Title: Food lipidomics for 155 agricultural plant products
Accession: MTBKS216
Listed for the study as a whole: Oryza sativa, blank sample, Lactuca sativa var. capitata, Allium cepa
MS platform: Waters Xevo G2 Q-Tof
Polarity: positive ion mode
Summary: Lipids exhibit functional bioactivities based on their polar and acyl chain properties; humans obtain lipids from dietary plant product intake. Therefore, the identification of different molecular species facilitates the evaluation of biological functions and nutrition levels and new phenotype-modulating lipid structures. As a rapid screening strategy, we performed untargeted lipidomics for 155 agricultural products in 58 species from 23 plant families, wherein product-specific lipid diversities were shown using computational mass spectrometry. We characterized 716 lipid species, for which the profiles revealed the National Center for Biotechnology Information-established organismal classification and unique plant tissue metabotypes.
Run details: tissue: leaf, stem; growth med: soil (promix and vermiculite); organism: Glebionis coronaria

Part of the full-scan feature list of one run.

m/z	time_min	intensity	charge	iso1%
838.785	8.96	4.6e2	-	-
188.961	8.97	1.1e3	-	-
893.543	8.97	7.6e2	-	-
891.029	8.97	5.9e2	-	-
537.431	8.97	5.7e2	-	-
692.518	8.97	5.5e2	-	-
782.564	8.97	4.4e2	-	-
873.572	8.97	6.1e2	-	-
943.855	8.97	5.1e2	-	-
891.051	8.97	4.3e2	-	-
575.505	8.97	4.2e2	-	-
945.865	8.97	3.7e2	-	-
716.529	8.97	3.5e2	-	-
409.370	8.98	1.3e3	-	-
139.118	8.98	3.3e2	-	-
209.076	8.98	3.0e2	-	-
758.568	8.98	9.8e2	-	-
697.476	8.98	6.0e2	-	-
171.150	8.98	5.4e2	-	-
804.771	8.99	4.7e2	-	-
691.516	8.99	4.4e2	-	-
690.605	8.99	4.1e2	-	-
712.486	8.99	5.4e2	1	48
169.131	8.99	5.4e2	-	-
784.565	8.99	3.2e2	-	-
536.433	9.00	1.3e3	-	-
809.541	9.00	7.6e2	-	-
882.642	9.00	3.9e2	-	-
881.611	9.00	8.7e2	-	-
392.284	9.00	4.3e2	-	-
808.559	9.00	4.1e2	-	-
599.486	9.00	3.4e2	-	-
790.748	9.01	1.1e3	-	-
404.778	9.01	4.5e2	-	-
907.508	9.01	2.9e2	-	-
690.512	9.01	9.5e2	-	-
562.541	9.01	5.9e2	-	-
167.032	9.01	5.8e2	-	-
791.769	9.01	4.6e2	-	-
695.654	9.01	4.3e2	-	-
